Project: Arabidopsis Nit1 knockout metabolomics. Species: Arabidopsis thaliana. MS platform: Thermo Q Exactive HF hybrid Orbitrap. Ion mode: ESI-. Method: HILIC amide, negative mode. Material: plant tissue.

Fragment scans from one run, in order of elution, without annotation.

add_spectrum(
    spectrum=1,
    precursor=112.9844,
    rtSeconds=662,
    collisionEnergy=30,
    data=[(51.9233, 38), (57.0186, 36), (57.8940, 38), (60.9999, 37), (63.8955, 36), (64.0754, 39), (68.9943, 100), (70.9501, 35), (76.9697, 37), (79.8903, 35), (82.0708, 42), (85.0832, 41), (89.9660, 35), (95.0116, 40), (104.8572, 39), (107.9249, 35), (110.0502, 47), (110.8498, 35)]
)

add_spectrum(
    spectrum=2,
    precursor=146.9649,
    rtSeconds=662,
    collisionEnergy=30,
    data=[(61.9870, 100)]
)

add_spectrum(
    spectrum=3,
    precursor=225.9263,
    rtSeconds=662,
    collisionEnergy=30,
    data=[(61.9870, 100), (225.9264, 62)]
)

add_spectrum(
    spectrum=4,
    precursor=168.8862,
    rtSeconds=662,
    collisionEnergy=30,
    data=[(61.9871, 10), (122.8931, 100)]
)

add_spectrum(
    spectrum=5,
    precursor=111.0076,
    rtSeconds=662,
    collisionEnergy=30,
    data=[(55.0030, 10), (58.9929, 10), (67.0176, 21), (111.0077, 100)]
)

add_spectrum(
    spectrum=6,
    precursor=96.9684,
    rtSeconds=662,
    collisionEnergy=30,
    data=[(78.9578, 100), (96.9684, 12)]
)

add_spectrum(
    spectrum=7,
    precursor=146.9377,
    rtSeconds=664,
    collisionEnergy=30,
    data=[(61.9870, 100)]
)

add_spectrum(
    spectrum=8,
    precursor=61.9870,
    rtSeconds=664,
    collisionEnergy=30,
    data=[(61.9870, 100)]
)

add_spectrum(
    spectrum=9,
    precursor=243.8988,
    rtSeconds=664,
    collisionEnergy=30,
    data=[(61.9870, 100), (103.9191, 9), (149.9124, 5), (151.9156, 6), (181.9162, 5), (197.9062, 52), (215.9207, 9), (243.8994, 37)]
)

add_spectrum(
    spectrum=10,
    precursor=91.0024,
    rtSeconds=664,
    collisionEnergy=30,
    data=[(59.3910, 100)]
)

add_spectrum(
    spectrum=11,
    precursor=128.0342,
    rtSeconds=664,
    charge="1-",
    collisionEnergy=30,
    data=[(56.3426, 2), (128.0342, 100)]
)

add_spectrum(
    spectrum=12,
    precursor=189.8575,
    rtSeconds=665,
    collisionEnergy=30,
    data=[(61.9870, 15), (101.9509, 5), (143.8642, 100), (161.8750, 49), (189.8577, 14)]
)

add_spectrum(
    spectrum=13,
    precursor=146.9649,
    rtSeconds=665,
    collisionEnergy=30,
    data=[(61.9870, 100)]
)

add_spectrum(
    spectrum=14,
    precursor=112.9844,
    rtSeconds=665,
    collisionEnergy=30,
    data=[(51.0282, 43), (68.9945, 100), (73.9822, 48), (92.5379, 52)]
)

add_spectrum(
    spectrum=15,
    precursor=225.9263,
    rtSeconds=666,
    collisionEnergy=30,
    data=[(61.9870, 100), (225.9264, 60)]
)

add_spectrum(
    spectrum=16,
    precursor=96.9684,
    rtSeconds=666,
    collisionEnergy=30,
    data=[(78.9578, 100), (96.9682, 14)]
)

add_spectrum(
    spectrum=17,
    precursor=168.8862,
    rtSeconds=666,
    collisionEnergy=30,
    data=[(61.9870, 10), (122.8931, 100)]
)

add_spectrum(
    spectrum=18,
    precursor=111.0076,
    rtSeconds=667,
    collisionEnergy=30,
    data=[(54.3978, 12), (60.2628, 13), (66.5893, 12), (67.0176, 17), (111.0077, 100)]
)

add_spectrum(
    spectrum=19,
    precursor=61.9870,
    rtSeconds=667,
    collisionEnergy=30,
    data=[(61.9870, 100)]
)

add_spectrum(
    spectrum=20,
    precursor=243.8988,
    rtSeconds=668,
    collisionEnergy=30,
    data=[(61.9870, 100), (103.9193, 8), (181.9174, 6), (197.9064, 46), (215.9200, 10), (243.8989, 41)]
)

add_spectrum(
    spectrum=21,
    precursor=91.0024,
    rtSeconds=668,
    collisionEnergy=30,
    data=[(74.6591, 83), (75.6124, 100)]
)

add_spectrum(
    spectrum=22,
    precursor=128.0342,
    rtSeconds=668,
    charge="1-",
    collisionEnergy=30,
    data=[(59.6002, 2), (65.0907, 2), (84.0905, 2), (100.6003, 2), (108.4636, 2), (128.0343, 100)]
)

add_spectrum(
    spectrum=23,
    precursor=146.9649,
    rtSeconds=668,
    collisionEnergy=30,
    data=[(61.9871, 100)]
)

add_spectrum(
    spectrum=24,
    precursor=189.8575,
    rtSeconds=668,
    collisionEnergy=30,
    data=[(61.9871, 15), (101.9508, 5), (143.8642, 100), (161.8750, 49), (189.8580, 14)]
)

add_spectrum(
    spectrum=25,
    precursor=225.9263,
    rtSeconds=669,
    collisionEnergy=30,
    data=[(61.9870, 100), (225.9264, 61)]
)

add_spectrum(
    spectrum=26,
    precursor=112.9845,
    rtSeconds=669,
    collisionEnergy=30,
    data=[(68.9945, 100), (69.7611, 56)]
)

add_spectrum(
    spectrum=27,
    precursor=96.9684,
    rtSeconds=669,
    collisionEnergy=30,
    data=[(78.9578, 100), (96.9684, 13)]
)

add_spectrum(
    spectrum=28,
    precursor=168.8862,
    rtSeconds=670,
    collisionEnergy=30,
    data=[(61.9870, 9), (122.8931, 100)]
)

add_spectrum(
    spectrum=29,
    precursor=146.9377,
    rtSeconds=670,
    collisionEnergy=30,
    data=[(61.9870, 100)]
)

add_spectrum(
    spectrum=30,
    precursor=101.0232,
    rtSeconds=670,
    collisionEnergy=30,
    data=[(59.0124, 67), (73.0281, 100), (83.0404, 15), (101.0229, 68)]
)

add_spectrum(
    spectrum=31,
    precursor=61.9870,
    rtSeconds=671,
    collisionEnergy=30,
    data=[(61.9870, 100)]
)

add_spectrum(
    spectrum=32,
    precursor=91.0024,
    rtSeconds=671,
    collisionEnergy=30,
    data=[(50.4984, 82), (53.4175, 76), (54.0271, 88), (64.4624, 91), (76.6958, 100)]
)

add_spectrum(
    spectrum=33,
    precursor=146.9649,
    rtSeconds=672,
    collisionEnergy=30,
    data=[(61.9870, 100), (102.9478, 5)]
)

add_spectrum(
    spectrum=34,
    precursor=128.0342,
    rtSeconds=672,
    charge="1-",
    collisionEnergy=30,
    data=[(55.1486, 3), (55.7298, 3), (60.4335, 3), (128.0343, 100)]
)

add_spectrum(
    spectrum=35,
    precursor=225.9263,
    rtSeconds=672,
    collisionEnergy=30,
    data=[(61.9870, 100), (225.9264, 60)]
)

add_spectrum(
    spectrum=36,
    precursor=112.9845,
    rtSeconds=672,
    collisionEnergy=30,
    data=[(55.4086, 61), (68.9943, 100), (91.1593, 86), (100.0219, 61)]
)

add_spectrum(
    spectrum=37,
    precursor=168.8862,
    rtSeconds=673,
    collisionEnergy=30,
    data=[(61.9870, 9), (122.8931, 100)]
)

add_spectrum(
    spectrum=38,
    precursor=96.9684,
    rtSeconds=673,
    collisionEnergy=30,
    data=[(78.9578, 100), (96.9683, 15)]
)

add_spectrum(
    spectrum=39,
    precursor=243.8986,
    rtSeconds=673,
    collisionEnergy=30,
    data=[(61.9870, 100), (103.9191, 9), (149.9118, 4), (151.9154, 5), (197.9062, 47), (215.9198, 12), (243.8993, 39)]
)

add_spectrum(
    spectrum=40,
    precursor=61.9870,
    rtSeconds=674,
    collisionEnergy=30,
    data=[(61.9870, 100)]
)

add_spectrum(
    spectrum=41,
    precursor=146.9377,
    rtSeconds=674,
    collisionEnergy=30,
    data=[(61.9870, 100)]
)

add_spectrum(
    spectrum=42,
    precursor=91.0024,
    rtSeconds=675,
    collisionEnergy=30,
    data=[(51.3893, 100), (75.7155, 85), (84.7246, 85)]
)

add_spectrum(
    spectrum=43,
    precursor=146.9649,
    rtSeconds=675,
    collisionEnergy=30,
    data=[(61.9870, 100)]
)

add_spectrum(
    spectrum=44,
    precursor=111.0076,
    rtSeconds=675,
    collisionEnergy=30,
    data=[(61.9051, 14), (67.0177, 17), (71.9985, 15), (111.0078, 100)]
)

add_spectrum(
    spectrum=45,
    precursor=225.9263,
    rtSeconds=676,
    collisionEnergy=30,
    data=[(61.9870, 100), (225.9264, 60)]
)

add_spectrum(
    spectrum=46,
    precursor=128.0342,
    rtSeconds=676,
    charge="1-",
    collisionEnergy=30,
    data=[(60.9930, 3), (69.0117, 3), (117.8589, 3), (128.0342, 100)]
)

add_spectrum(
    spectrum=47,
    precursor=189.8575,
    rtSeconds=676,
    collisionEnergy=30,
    data=[(61.9871, 14), (143.8642, 100), (161.8750, 51), (189.8571, 13)]
)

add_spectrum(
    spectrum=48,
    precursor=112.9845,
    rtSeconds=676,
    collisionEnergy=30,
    data=[(57.4500, 50), (68.9946, 100), (74.8658, 54), (86.4944, 61), (87.9979, 52)]
)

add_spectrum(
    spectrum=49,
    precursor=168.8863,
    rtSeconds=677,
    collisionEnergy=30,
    data=[(61.9870, 9), (122.8931, 100)]
)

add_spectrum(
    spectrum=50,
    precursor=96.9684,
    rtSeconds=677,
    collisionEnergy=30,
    data=[(78.9578, 100), (96.9686, 14)]
)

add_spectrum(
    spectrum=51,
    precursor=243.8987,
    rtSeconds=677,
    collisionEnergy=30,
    data=[(61.9870, 100), (103.9189, 9), (149.9118, 4), (151.9153, 6), (197.9063, 43), (215.9197, 13), (243.8990, 39)]
)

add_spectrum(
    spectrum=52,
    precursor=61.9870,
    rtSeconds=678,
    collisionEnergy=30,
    data=[(61.9870, 100)]
)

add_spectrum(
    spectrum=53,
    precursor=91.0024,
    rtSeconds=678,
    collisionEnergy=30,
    data=[(51.6250, 98), (51.7473, 82), (59.6584, 82), (64.6364, 100), (79.8618, 94)]
)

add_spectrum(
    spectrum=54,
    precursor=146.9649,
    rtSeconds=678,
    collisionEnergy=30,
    data=[(61.9870, 100)]
)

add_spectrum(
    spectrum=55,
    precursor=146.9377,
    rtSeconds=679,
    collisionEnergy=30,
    data=[(61.9870, 100)]
)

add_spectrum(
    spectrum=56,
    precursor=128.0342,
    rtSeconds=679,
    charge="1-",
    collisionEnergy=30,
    data=[(61.8226, 3), (79.5744, 2), (106.8001, 3), (128.0343, 100)]
)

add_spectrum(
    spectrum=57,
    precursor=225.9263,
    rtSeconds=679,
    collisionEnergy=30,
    data=[(61.9870, 100), (225.9264, 61)]
)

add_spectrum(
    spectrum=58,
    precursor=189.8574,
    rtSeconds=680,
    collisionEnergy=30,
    data=[(61.9870, 15), (143.8642, 100), (161.8749, 48), (189.8575, 14)]
)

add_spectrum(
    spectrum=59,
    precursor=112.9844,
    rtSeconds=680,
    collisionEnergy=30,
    data=[(51.1409, 62), (51.5294, 51), (53.1625, 59), (57.3057, 64), (60.1261, 54), (61.3029, 53), (68.9943, 100), (83.7380, 56)]
)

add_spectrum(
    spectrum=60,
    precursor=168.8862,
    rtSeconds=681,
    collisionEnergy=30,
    data=[(61.9870, 10), (122.8930, 100)]
)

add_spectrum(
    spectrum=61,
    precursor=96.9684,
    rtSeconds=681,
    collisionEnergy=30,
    data=[(78.9578, 100), (96.9684, 16)]
)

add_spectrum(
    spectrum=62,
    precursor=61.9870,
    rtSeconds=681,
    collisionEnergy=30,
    data=[(61.9870, 100)]
)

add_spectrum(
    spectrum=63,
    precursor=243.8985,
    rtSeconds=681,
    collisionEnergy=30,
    data=[(61.9870, 100), (103.9191, 10), (149.9121, 4), (151.9151, 7), (197.9062, 42), (215.9193, 11), (243.8993, 33)]
)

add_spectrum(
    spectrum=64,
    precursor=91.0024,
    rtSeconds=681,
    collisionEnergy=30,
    data=[(52.4659, 96), (63.0342, 100)]
)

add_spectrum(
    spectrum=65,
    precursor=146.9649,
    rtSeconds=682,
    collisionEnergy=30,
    data=[(61.9870, 100), (102.9475, 5)]
)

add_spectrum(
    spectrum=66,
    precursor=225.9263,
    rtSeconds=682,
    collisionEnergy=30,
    data=[(61.9870, 100), (225.9263, 62)]
)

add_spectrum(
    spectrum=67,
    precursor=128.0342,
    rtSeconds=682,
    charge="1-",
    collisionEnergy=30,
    data=[(53.5307, 2), (82.7869, 3), (103.5987, 2), (114.9041, 3), (128.0343, 100)]
)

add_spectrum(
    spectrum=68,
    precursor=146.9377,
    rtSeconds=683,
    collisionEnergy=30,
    data=[(61.9870, 100), (102.9477, 5)]
)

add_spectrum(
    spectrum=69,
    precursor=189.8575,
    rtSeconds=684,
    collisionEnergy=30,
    data=[(61.9870, 17), (143.8642, 100), (161.8749, 52), (189.8574, 15)]
)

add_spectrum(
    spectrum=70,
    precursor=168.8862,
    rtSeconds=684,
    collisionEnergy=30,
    data=[(61.9870, 9), (122.8931, 100)]
)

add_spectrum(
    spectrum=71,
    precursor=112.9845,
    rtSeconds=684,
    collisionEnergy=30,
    data=[(53.5160, 72), (68.9946, 100), (76.1212, 86), (83.6061, 75), (110.7859, 77)]
)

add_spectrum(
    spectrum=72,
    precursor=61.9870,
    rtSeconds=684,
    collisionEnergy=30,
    data=[(61.9870, 100)]
)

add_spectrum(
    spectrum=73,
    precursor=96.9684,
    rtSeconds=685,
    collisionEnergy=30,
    data=[(78.9578, 100), (96.9682, 15)]
)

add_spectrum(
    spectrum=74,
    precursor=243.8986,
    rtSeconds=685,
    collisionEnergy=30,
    data=[(61.9870, 100), (103.9192, 10), (105.9237, 4), (149.9121, 6), (151.9170, 7), (197.9063, 46), (213.9154, 4), (215.9203, 13), (243.8992, 38)]
)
